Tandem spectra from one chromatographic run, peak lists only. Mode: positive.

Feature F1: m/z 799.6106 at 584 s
142.160:260 / 195.005:730 / 285.244:614 / 286.239:270 / 313.276:405 / 317.067:255 / 334.213:255 / 381.142:270 / 439.337:310 / 473.241:270 / 497.309:470 / 549.280:255 / 553.301:355 / 566.313:285 / 585.448:265 / 624.523:380 / 627.458:999 / 628.463:614 / 709.403:295 / 795.517:465 / 796.522:405 / 797.480:470

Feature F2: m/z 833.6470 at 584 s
239.233:55 / 275.199:140 / 313.275:164 / 341.202:48 / 349.232:122 / 373.230:47 / 469.273:140 / 537.302:70 / 587.467:93 / 589.467:46 / 605.474:52 / 606.480:47 / 611.463:221 / 765.512:999 / 766.518:428 / 767.521:198 / 768.517:70 / 787.492:179 / 788.491:57 / 813.490:56 / 816.505:71 / 831.521:167

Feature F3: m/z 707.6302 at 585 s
99.080:293 / 125.057:293 / 145.046:424 / 149.135:298 / 213.127:323 / 254.175:263 / 262.227:278 / 285.244:999 / 301.214:328 / 314.291:283 / 359.275:308 / 369.237:722 / 388.276:283 / 417.255:363 / 461.287:439 / 466.532:328 / 529.293:308 / 653.484:616 / 654.480:303 / 671.488:363 / 689.495:368 / 690.509:439

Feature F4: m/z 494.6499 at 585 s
111.116:735 / 146.121:735 / 150.122:500 / 165.124:610 / 226.949:500 / 239.238:596 / 244.291:680 / 254.251:694 / 270.315:999 / 282.203:513 / 289.924:777 / 295.210:555 / 300.337:596 / 344.829:652 / 357.170:500 / 366.185:791 / 366.668:638 / 450.329:680 / 461.265:666 / 474.090:486 / 479.374:541 / 492.544:666

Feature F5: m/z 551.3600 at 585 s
112.050:196 / 183.017:188 / 185.037:235 / 250.883:235 / 287.139:214 / 372.176:196 / 433.918:240 / 434.246:209 / 461.215:214 / 463.223:314 / 477.230:711 / 478.235:340 / 483.422:192 / 487.943:227 / 491.250:297 / 492.251:999 / 494.264:266 / 501.232:392 / 519.250:284 / 519.813:240 / 536.226:249 / 549.384:192

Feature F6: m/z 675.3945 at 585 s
123.117:266 / 233.070:266 / 362.231:337 / 369.402:255 / 449.181:266 / 479.208:261 / 501.231:320 / 507.374:261 / 511.211:364 / 513.187:250 / 555.234:380 / 565.276:798 / 566.275:288 / 573.247:304 / 575.254:342 / 583.237:271 / 584.237:787 / 585.236:255 / 587.264:999 / 588.266:662 / 589.267:852 / 615.270:456

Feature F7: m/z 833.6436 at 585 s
257.186:63 / 275.197:83 / 313.273:217 / 314.276:77 / 350.233:58 / 373.228:100 / 437.212:61 / 469.274:120 / 537.308:104 / 539.286:74 / 587.464:119 / 588.466:86 / 605.486:128 / 606.491:56 / 611.464:246 / 612.466:96 / 765.513:999 / 766.517:366 / 767.520:221 / 787.492:93 / 816.502:56 / 831.519:154

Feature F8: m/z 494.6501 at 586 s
213.114:522 / 214.150:460 / 242.284:866 / 243.284:504 / 258.280:530 / 262.855:398 / 268.297:371 / 270.316:999 / 271.315:583 / 273.798:424 / 313.268:389 / 317.183:424 / 369.145:477 / 381.054:424 / 387.307:442 / 451.799:451 / 451.990:415 / 453.819:460 / 459.262:389 / 468.279:442 / 491.311:415 / 492.548:636

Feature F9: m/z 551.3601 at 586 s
144.083:370 / 194.102:370 / 194.999:344 / 197.220:292 / 253.296:357 / 266.059:337 / 304.243:363 / 340.074:292 / 358.777:383 / 411.364:298 / 428.792:363 / 434.248:305 / 463.226:428 / 463.267:389 / 464.218:331 / 492.249:999 / 493.255:597 / 501.223:512 / 519.239:415 / 536.244:357 / 548.351:344 / 549.358:298

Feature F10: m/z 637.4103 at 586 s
285.240:168 / 459.216:111 / 485.233:100 / 486.232:101 / 503.247:115 / 504.250:103 / 533.255:111 / 535.269:180 / 537.270:100 / 545.251:999 / 546.258:571 / 559.263:137 / 563.265:195 / 564.269:178 / 565.284:153 / 567.281:104 / 573.248:533 / 574.255:272 / 575.251:114 / 619.294:311 / 620.294:174 / 637.419:133

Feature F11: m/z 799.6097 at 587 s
185.041:412 / 194.998:703 / 285.243:401 / 291.197:482 / 313.269:908 / 331.184:346 / 331.209:381 / 366.249:467 / 493.382:321 / 497.309:999 / 507.414:326 / 549.270:562 / 603.460:622 / 604.463:341 / 605.461:366 / 625.439:321 / 627.464:683 / 628.457:667 / 629.465:527 / 761.467:457 / 795.521:351 / 797.452:346

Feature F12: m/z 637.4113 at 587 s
285.240:71 / 459.213:81 / 472.229:63 / 477.224:63 / 485.235:70 / 503.240:73 / 504.251:125 / 513.225:79 / 514.240:96 / 515.245:109 / 535.265:172 / 545.254:999 / 546.259:492 / 547.260:182 / 548.274:82 / 559.262:66 / 564.272:69 / 565.277:143 / 573.247:411 / 574.251:173 / 619.291:497 / 620.294:168

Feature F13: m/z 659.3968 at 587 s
131.078:139 / 483.210:156 / 526.196:253 / 539.230:242 / 545.245:173 / 547.269:195 / 568.288:147 / 569.259:209 / 570.248:276 / 585.250:590 / 585.360:142 / 586.248:999 / 587.250:342 / 595.846:147 / 596.235:234 / 613.237:606 / 614.243:456 / 615.255:173 / 619.288:167 / 632.320:159 / 641.274:300 / 642.276:292

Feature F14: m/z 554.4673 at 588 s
133.079:371 / 177.110:362 / 188.102:566 / 217.198:371 / 237.134:398 / 244.176:433 / 273.192:460 / 306.211:424 / 329.178:398 / 408.729:478 / 413.207:407 / 420.867:398 / 452.290:362 / 494.364:398 / 544.373:398 / 549.801:398 / 551.271:946 / 551.360:557 / 551.892:645 / 552.278:999 / 552.392:389 / 552.820:451

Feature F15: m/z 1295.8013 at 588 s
276.197:43 / 289.849:49 / 457.336:54 / 614.320:53 / 617.387:44 / 632.210:40 / 637.314:53 / 659.283:999 / 659.422:41 / 660.281:539 / 661.285:79 / 662.450:50 / 662.520:44 / 754.546:56 / 766.512:56 / 781.505:40 / 795.406:41 / 809.517:44 / 824.551:51 / 1117.491:51 / 1290.774:43 / 1291.732:45

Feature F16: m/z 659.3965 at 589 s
302.206:275 / 374.757:227 / 391.801:246 / 408.210:227 / 423.174:357 / 463.781:237 / 490.787:256 / 537.231:367 / 538.232:362 / 542.264:232 / 545.246:299 / 547.272:227 / 554.235:266 / 569.245:295 / 569.284:338 / 585.246:999 / 586.247:439 / 587.256:362 / 613.239:454 / 614.254:314 / 641.271:671 / 642.278:285

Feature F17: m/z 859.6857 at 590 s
90.979:327 / 217.008:377 / 220.002:402 / 241.042:364 / 285.260:346 / 300.203:327 / 313.279:427 / 356.940:327 / 449.278:333 / 487.290:584 / 494.572:333 / 559.409:390 / 611.464:465 / 612.454:591 / 613.470:459 / 615.421:333 / 691.237:352 / 811.499:478 / 815.427:484 / 837.477:534 / 857.535:999 / 857.656:358

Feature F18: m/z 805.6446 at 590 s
239.236:92 / 269.171:139 / 313.273:130 / 314.266:77 / 335.219:241 / 475.320:101 / 485.256:67 / 497.309:999 / 498.315:190 / 499.323:71 / 507.402:182 / 553.299:414 / 554.308:267 / 598.355:81 / 647.481:107 / 719.434:74 / 721.457:73 / 751.532:80 / 760.494:95 / 761.454:81 / 789.501:73 / 803.500:73

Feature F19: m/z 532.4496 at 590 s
153.058:600 / 192.133:842 / 192.940:756 / 193.195:828 / 199.142:685 / 239.087:571 / 265.160:571 / 276.155:728 / 303.224:699 / 306.218:657 / 336.754:614 / 376.728:600 / 395.227:585 / 465.785:585 / 471.804:585 / 502.377:600 / 521.370:999 / 525.295:713 / 526.878:685 / 529.796:728 / 529.867:585 / 530.380:699

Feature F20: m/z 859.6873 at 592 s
185.044:468 / 211.201:530 / 278.092:489 / 301.103:770 / 313.273:624 / 327.282:541 / 382.442:510 / 462.440:500 / 487.278:614 / 488.301:500 / 521.301:572 / 522.383:530 / 552.282:479 / 613.449:759 / 645.469:489 / 776.460:479 / 838.482:645 / 840.508:603 / 855.480:999 / 855.615:500 / 856.486:541 / 857.523:583

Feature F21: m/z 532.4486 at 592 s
107.088:519 / 111.045:519 / 166.087:519 / 207.120:569 / 226.946:986 / 254.133:670 / 305.084:594 / 472.180:658 / 485.370:531 / 500.787:582 / 504.370:544 / 515.271:519 / 521.858:771 / 529.306:607 / 529.338:873 / 529.373:986 / 529.459:556 / 529.832:556 / 530.384:645 / 530.522:999 / 530.822:531 / 530.873:670

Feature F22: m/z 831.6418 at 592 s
91.053:198 / 148.129:188 / 165.052:181 / 275.198:480 / 313.276:999 / 349.240:212 / 350.245:181 / 363.213:306 / 373.238:397 / 465.252:216 / 467.371:188 / 497.309:404 / 576.238:188 / 581.289:205 / 587.467:432 / 588.470:237 / 605.488:306 / 606.475:251 / 611.464:574 / 765.507:592 / 813.480:341 / 814.485:188

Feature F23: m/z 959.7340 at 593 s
191.216:177 / 226.958:181 / 335.252:290 / 336.253:211 / 345.022:263 / 505.170:191 / 584.255:174 / 609.417:181 / 681.345:999 / 682.347:382 / 683.344:177 / 797.522:259 / 798.518:266 / 800.409:174 / 847.433:201 / 893.465:174 / 894.459:290 / 904.100:177 / 914.433:174 / 915.452:314 / 916.443:566 / 917.457:304

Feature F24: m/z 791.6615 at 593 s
119.087:413 / 203.057:379 / 228.998:387 / 231.126:413 / 241.159:448 / 291.274:379 / 309.220:689 / 313.270:551 / 314.280:396 / 318.212:422 / 338.121:387 / 338.201:387 / 466.880:396 / 469.421:405 / 495.296:758 / 547.432:663 / 585.173:448 / 611.465:405 / 727.463:465 / 787.503:500 / 789.470:405 / 789.516:999

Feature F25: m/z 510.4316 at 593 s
128.947:126 / 166.089:112 / 172.114:109 / 179.014:121 / 188.097:158 / 298.164:131 / 301.141:107 / 306.898:221 / 380.274:131 / 399.217:112 / 404.788:104 / 423.743:109 / 471.307:107 / 476.484:107 / 499.358:124 / 500.378:128 / 507.327:194 / 507.357:286 / 507.409:175 / 508.406:133 / 508.547:999 / 508.581:834

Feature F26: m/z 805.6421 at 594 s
185.039:372 / 211.210:223 / 313.272:279 / 335.218:276 / 371.170:324 / 456.191:234 / 469.278:250 / 495.289:255 / 496.296:412 / 497.310:909 / 541.297:252 / 542.301:407 / 553.297:295 / 554.294:239 / 567.311:390 / 579.317:239 / 640.412:229 / 647.486:226 / 679.398:258 / 719.430:999 / 720.435:491 / 789.510:308

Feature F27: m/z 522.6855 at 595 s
173.079:354 / 184.888:415 / 208.067:371 / 213.010:398 / 242.292:354 / 266.280:362 / 282.306:398 / 284.290:778 / 302.368:442 / 323.216:389 / 388.852:398 / 390.030:469 / 453.281:371 / 457.149:371 / 459.949:415 / 464.510:415 / 480.511:619 / 503.307:442 / 504.295:354 / 507.414:398 / 519.568:504 / 520.578:999

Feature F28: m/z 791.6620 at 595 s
93.069:285 / 101.027:273 / 179.137:273 / 237.226:267 / 280.303:273 / 313.269:436 / 319.220:354 / 320.853:267 / 337.280:279 / 341.286:279 / 395.216:302 / 469.280:348 / 495.291:999 / 496.334:354 / 537.306:877 / 547.455:447 / 563.625:279 / 752.400:273 / 787.628:285 / 788.506:523 / 789.510:935 / 789.611:360

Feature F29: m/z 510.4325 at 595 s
133.086:146 / 205.149:106 / 210.127:143 / 243.123:104 / 256.298:170 / 258.972:108 / 259.113:116 / 260.887:123 / 276.144:192 / 297.313:106 / 335.189:108 / 385.672:123 / 404.232:106 / 449.780:104 / 499.368:116 / 507.321:153 / 507.405:101 / 507.800:227 / 507.877:106 / 508.401:104 / 508.546:982 / 508.576:999

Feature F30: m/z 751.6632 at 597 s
105.073:141 / 121.099:229 / 149.129:201 / 165.165:124 / 261.220:519 / 311.258:686 / 312.260:225 / 313.279:199 / 335.253:195 / 351.232:159 / 355.261:139 / 429.254:126 / 507.396:131 / 571.471:332 / 587.465:159 / 589.485:999 / 590.487:401 / 591.500:131 / 715.522:137 / 749.507:180 / 749.540:135 / 750.014:154

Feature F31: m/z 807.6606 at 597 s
185.041:107 / 286.245:80 / 301.088:87 / 313.272:80 / 336.222:85 / 361.233:128 / 469.280:322 / 497.309:268 / 541.297:209 / 553.300:113 / 680.447:117 / 681.421:633 / 682.421:249 / 683.424:89 / 684.429:81 / 697.441:102 / 709.451:156 / 710.449:96 / 719.424:116 / 789.500:127 / 805.404:92 / 805.508:999

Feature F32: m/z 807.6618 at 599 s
285.243:237 / 315.103:263 / 453.246:148 / 469.276:515 / 470.281:172 / 497.306:241 / 498.313:188 / 541.295:322 / 542.299:271 / 562.310:144 / 611.374:178 / 625.386:158 / 626.387:158 / 680.444:311 / 681.408:323 / 681.448:180 / 712.442:144 / 721.451:477 / 722.457:356 / 723.453:227 / 803.538:152 / 805.504:999

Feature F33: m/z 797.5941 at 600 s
136.084:44 / 154.092:47 / 167.124:45 / 193.084:38 / 196.138:42 / 227.004:54 / 252.931:41 / 335.355:41 / 367.375:41 / 469.395:57 / 470.402:58 / 533.396:84 / 534.411:38 / 617.702:57 / 625.594:75 / 761.666:999 / 762.670:392 / 763.677:132 / 764.679:43 / 793.725:44 / 794.736:91 / 795.717:189

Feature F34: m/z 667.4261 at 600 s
227.010:150 / 295.002:181 / 313.351:237 / 465.340:242 / 479.357:196 / 507.395:273 / 507.523:222 / 521.415:176 / 537.380:306 / 549.416:260 / 550.417:224 / 551.392:199 / 552.413:150 / 565.420:586 / 566.425:632 / 567.427:482 / 576.411:240 / 593.420:237 / 621.432:232 / 621.608:189 / 649.471:212 / 665.661:999

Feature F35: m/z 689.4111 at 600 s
109.126:234 / 137.124:225 / 147.150:266 / 188.170:220 / 287.273:252 / 420.983:312 / 501.343:307 / 557.375:298 / 565.419:541 / 566.411:266 / 573.385:490 / 574.386:312 / 583.370:270 / 584.382:834 / 585.391:550 / 586.385:293 / 587.404:967 / 588.415:999 / 588.462:398 / 589.413:403 / 657.433:234 / 687.445:756

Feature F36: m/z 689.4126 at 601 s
501.473:337 / 514.492:168 / 523.465:149 / 529.513:190 / 555.517:176 / 565.558:358 / 566.604:178 / 567.567:211 / 573.528:168 / 583.513:266 / 584.528:821 / 585.533:244 / 587.547:999 / 588.561:847 / 589.562:482 / 590.579:178 / 599.512:154 / 601.531:149 / 615.559:149 / 643.570:164 / 657.579:164 / 687.624:334

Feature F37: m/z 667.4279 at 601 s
422.454:137 / 465.455:137 / 467.467:133 / 477.463:190 / 479.476:190 / 480.480:130 / 502.486:148 / 507.522:250 / 508.525:159 / 551.528:239 / 552.539:141 / 561.527:205 / 562.529:135 / 564.549:270 / 565.558:223 / 566.566:999 / 567.564:420 / 593.565:172 / 594.584:161 / 649.618:141 / 665.624:290 / 665.822:152

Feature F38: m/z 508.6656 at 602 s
143.152:647 / 159.187:703 / 227.195:814 / 239.269:906 / 249.227:943 / 335.871:832 / 338.324:759 / 341.178:666 / 346.971:685 / 351.249:999 / 359.327:906 / 372.804:721 / 374.001:814 / 426.467:832 / 435.401:832 / 451.467:795 / 481.520:703 / 505.521:851 / 505.614:851 / 505.651:759 / 506.614:814 / 506.813:795

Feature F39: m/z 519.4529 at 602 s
131.147:666 / 191.158:448 / 227.066:609 / 239.251:999 / 244.050:448 / 286.288:505 / 314.163:563 / 335.339:505 / 351.040:505 / 362.420:517 / 387.470:448 / 396.919:677 / 414.800:528 / 422.927:448 / 453.423:471 / 453.975:620 / 464.751:551 / 486.038:459 / 488.566:448 / 513.425:551 / 514.196:448 / 517.477:505

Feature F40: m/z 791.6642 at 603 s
211.254:81 / 243.148:89 / 285.311:226 / 313.347:168 / 343.225:96 / 345.324:203 / 447.412:82 / 467.491:81 / 469.391:999 / 470.392:322 / 495.409:109 / 517.401:82 / 521.433:82 / 541.431:94 / 563.457:384 / 564.466:176 / 631.636:96 / 654.584:86 / 747.689:80 / 788.792:109 / 788.837:84 / 789.706:178

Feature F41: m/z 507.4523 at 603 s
166.012:373 / 178.098:322 / 244.982:347 / 249.190:339 / 256.321:635 / 274.860:432 / 313.354:389 / 372.259:313 / 380.274:364 / 433.820:330 / 437.355:406 / 444.200:305 / 460.326:381 / 461.330:322 / 463.406:356 / 467.902:322 / 471.764:356 / 475.411:364 / 480.371:389 / 481.942:305 / 504.604:364 / 507.455:999

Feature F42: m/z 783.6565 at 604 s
122.098:518 / 161.133:293 / 185.041:429 / 301.169:487 / 313.270:623 / 467.380:283 / 469.273:377 / 481.248:288 / 504.194:502 / 541.292:638 / 543.292:586 / 555.308:350 / 583.348:340 / 587.459:314 / 589.482:283 / 605.508:455 / 709.447:999 / 710.452:345 / 751.539:309 / 767.501:330 / 779.512:497 / 781.508:910

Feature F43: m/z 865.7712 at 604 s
155.986:645 / 196.011:607 / 226.950:898 / 249.927:708 / 281.226:822 / 285.235:683 / 347.219:721 / 353.163:632 / 374.255:645 / 394.262:607 / 519.367:695 / 628.292:683 / 745.481:620 / 761.480:999 / 794.507:645 / 795.568:632 / 833.494:620 / 837.478:784 / 843.469:657 / 853.479:733 / 862.565:620 / 863.560:733

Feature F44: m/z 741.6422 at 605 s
141.162:81 / 147.118:106 / 151.109:103 / 152.106:72 / 157.094:79 / 277.213:393 / 285.241:607 / 286.245:123 / 313.278:79 / 351.255:109 / 407.325:75 / 411.194:77 / 491.252:142 / 492.257:80 / 493.271:97 / 561.447:999 / 562.450:315 / 563.460:112 / 579.459:313 / 580.460:171 / 580.511:77 / 739.488:83

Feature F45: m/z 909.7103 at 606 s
132.990:603 / 152.113:424 / 184.890:462 / 226.953:933 / 229.076:518 / 253.052:453 / 269.174:434 / 301.175:434 / 362.768:556 / 510.282:453 / 516.323:528 / 517.237:443 / 583.268:565 / 629.311:575 / 631.329:999 / 632.337:763 / 681.347:500 / 682.375:481 / 747.505:528 / 841.587:471 / 905.565:528 / 907.579:641

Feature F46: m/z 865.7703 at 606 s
107.088:495 / 156.093:433 / 223.130:530 / 226.950:433 / 270.989:619 / 301.090:469 / 309.101:416 / 313.268:628 / 330.139:442 / 379.052:416 / 387.034:557 / 499.132:451 / 529.127:566 / 557.175:424 / 577.266:433 / 599.260:442 / 670.430:566 / 712.456:433 / 738.306:433 / 761.479:999 / 799.461:451 / 863.494:857

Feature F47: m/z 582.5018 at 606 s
213.027:661 / 214.153:675 / 215.106:526 / 226.945:688 / 242.846:648 / 254.288:608 / 272.199:526 / 285.064:580 / 285.242:999 / 286.258:716 / 379.831:540 / 446.880:661 / 455.380:554 / 465.312:635 / 501.415:554 / 565.459:688 / 571.423:824 / 579.355:729 / 579.402:526 / 579.501:864 / 580.445:540 / 580.675:580

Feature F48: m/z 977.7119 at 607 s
299.175:43 / 321.051:53 / 329.211:48 / 362.936:44 / 461.125:60 / 463.138:52 / 467.525:57 / 494.568:61 / 495.562:53 / 631.335:58 / 682.350:46 / 731.403:50 / 843.458:47 / 909.554:999 / 910.559:501 / 911.558:177 / 912.560:80 / 932.528:55 / 972.608:57 / 973.602:113 / 974.623:92 / 975.608:69

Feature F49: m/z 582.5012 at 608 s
95.098:597 / 116.113:478 / 132.092:663 / 143.013:587 / 243.175:999 / 293.168:478 / 339.241:532 / 364.187:478 / 378.928:456 / 429.287:489 / 481.523:597 / 487.318:597 / 497.266:456 / 522.596:467 / 550.338:608 / 555.837:543 / 562.469:467 / 572.418:456 / 579.831:467 / 579.917:467 / 580.524:521 / 582.501:760

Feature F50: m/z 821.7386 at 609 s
155.112:340 / 169.108:333 / 171.115:300 / 173.099:359 / 179.139:294 / 198.973:340 / 249.189:320 / 320.263:327 / 331.225:366 / 367.231:327 / 469.197:353 / 470.300:307 / 497.305:672 / 498.304:353 / 564.304:333 / 584.811:372 / 737.429:366 / 761.498:307 / 774.539:549 / 817.539:411 / 819.440:999 / 819.531:379

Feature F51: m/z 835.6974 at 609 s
165.124:217 / 217.154:217 / 243.082:308 / 311.262:237 / 313.271:287 / 330.143:229 / 361.233:562 / 365.234:587 / 497.305:999 / 521.298:254 / 583.309:312 / 588.471:229 / 655.528:296 / 705.412:283 / 705.868:217 / 789.529:300 / 790.521:225 / 791.523:316 / 831.516:304 / 832.460:337 / 832.522:458 / 833.538:974

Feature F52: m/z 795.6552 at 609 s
195.002:90 / 249.104:83 / 313.271:164 / 317.213:94 / 351.253:87 / 425.210:89 / 476.327:86 / 491.261:81 / 492.271:87 / 497.309:155 / 498.309:161 / 499.318:123 / 535.287:125 / 536.285:89 / 537.291:85 / 543.296:97 / 544.292:83 / 628.460:89 / 791.528:929 / 792.530:999 / 793.495:608 / 793.532:696

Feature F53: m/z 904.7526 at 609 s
211.206:91 / 261.219:119 / 285.240:384 / 286.244:75 / 317.181:57 / 335.258:169 / 347.095:66 / 405.125:57 / 469.275:131 / 470.276:59 / 519.308:69 / 545.455:108 / 546.456:51 / 563.462:318 / 564.474:103 / 627.277:67 / 631.330:999 / 632.332:180 / 681.343:436 / 682.344:156 / 747.500:280 / 748.500:51

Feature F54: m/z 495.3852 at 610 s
158.963:382 / 160.069:305 / 170.994:299 / 174.994:350 / 177.173:305 / 224.112:299 / 227.065:305 / 240.263:299 / 242.283:999 / 285.245:305 / 292.974:312 / 310.116:356 / 335.149:388 / 336.149:483 / 346.708:318 / 362.924:413 / 394.080:299 / 430.384:503 / 471.803:318 / 492.360:344 / 493.222:324 / 493.378:420

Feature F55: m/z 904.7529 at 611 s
163.059:79 / 177.115:62 / 261.214:83 / 285.240:172 / 286.247:77 / 324.669:61 / 335.258:115 / 336.260:146 / 469.278:84 / 495.296:60 / 519.292:115 / 545.450:127 / 563.462:186 / 564.472:135 / 627.283:96 / 631.331:999 / 632.338:112 / 681.346:464 / 682.349:91 / 747.505:288 / 748.505:143 / 835.559:69

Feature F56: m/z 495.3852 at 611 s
108.085:325 / 135.121:325 / 164.082:280 / 204.087:325 / 221.075:285 / 226.952:999 / 239.059:337 / 242.285:605 / 270.318:285 / 285.239:405 / 288.965:285 / 310.103:343 / 318.805:320 / 335.143:428 / 357.918:291 / 364.198:285 / 413.265:440 / 430.376:411 / 431.384:320 / 434.751:303 / 492.555:291 / 493.349:451

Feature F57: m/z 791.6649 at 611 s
145.050:86 / 255.165:94 / 313.272:235 / 315.201:85 / 317.207:155 / 318.212:102 / 319.228:92 / 333.240:97 / 338.278:92 / 495.296:82 / 497.309:999 / 498.311:291 / 499.313:247 / 535.286:501 / 536.291:227 / 602.532:84 / 629.484:134 / 727.453:96 / 787.521:84 / 788.507:139 / 789.515:477 / 789.627:159

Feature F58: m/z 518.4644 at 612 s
187.105:38 / 203.110:38 / 249.067:213 / 250.070:53 / 270.314:66 / 288.174:40 / 305.129:505 / 306.133:77 / 313.314:47 / 361.192:605 / 362.191:286 / 363.197:61 / 407.294:40 / 414.304:52 / 417.254:194 / 418.255:58 / 472.426:41 / 473.317:999 / 473.426:38 / 474.320:531 / 475.323:82 / 489.293:49

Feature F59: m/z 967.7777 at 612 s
176.980:48 / 207.120:53 / 299.080:50 / 314.290:49 / 317.176:52 / 332.178:54 / 365.194:50 / 400.272:56 / 417.271:48 / 461.260:71 / 474.319:68 / 494.567:732 / 495.299:999 / 495.567:321 / 496.299:309 / 496.571:86 / 497.568:53 / 573.518:50 / 575.431:73 / 763.488:49 / 791.512:63 / 843.473:61

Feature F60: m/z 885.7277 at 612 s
137.050:57 / 183.106:52 / 411.481:66 / 413.266:402 / 414.272:108 / 415.279:70 / 441.223:51 / 494.565:425 / 495.300:999 / 495.364:93 / 495.566:195 / 496.305:480 / 497.306:165 / 563.469:60 / 609.274:58 / 671.373:60 / 713.394:55 / 815.571:53 / 821.482:55 / 881.550:51 / 882.558:60 / 882.583:103

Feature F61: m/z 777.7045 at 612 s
157.102:273 / 201.107:243 / 223.154:218 / 227.125:218 / 271.330:231 / 285.248:324 / 291.197:521 / 301.085:243 / 302.157:260 / 387.129:209 / 392.163:213 / 463.291:222 / 483.283:337 / 507.395:235 / 541.287:324 / 548.453:243 / 603.460:999 / 604.461:564 / 605.493:239 / 661.576:222 / 773.597:269 / 775.467:273

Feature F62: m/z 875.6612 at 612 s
159.124:126 / 226.958:104 / 355.264:137 / 362.925:108 / 467.276:116 / 497.304:128 / 521.219:106 / 551.293:126 / 552.278:188 / 583.250:365 / 632.497:106 / 669.461:137 / 681.416:124 / 761.475:357 / 792.515:141 / 807.524:999 / 808.528:383 / 829.501:173 / 830.503:328 / 839.507:135 / 855.517:106 / 873.590:124

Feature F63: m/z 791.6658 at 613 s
137.131:71 / 239.236:65 / 243.084:81 / 301.090:48 / 313.272:160 / 317.209:109 / 385.183:59 / 469.275:68 / 475.328:74 / 497.309:999 / 498.311:380 / 499.313:84 / 535.288:438 / 536.290:189 / 537.303:80 / 590.489:57 / 602.535:150 / 603.537:49 / 611.463:52 / 629.476:79 / 721.454:70 / 789.516:271

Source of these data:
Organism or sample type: Cyanobacteria
Instrument: maXis
Preparation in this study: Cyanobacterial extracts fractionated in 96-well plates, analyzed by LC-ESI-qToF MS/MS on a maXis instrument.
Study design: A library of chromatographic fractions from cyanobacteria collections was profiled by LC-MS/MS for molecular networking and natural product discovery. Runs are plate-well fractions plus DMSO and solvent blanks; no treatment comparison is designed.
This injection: method: LC-ESI-qToF MS/MS, maXis
Data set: Cyanobacteria
Accession: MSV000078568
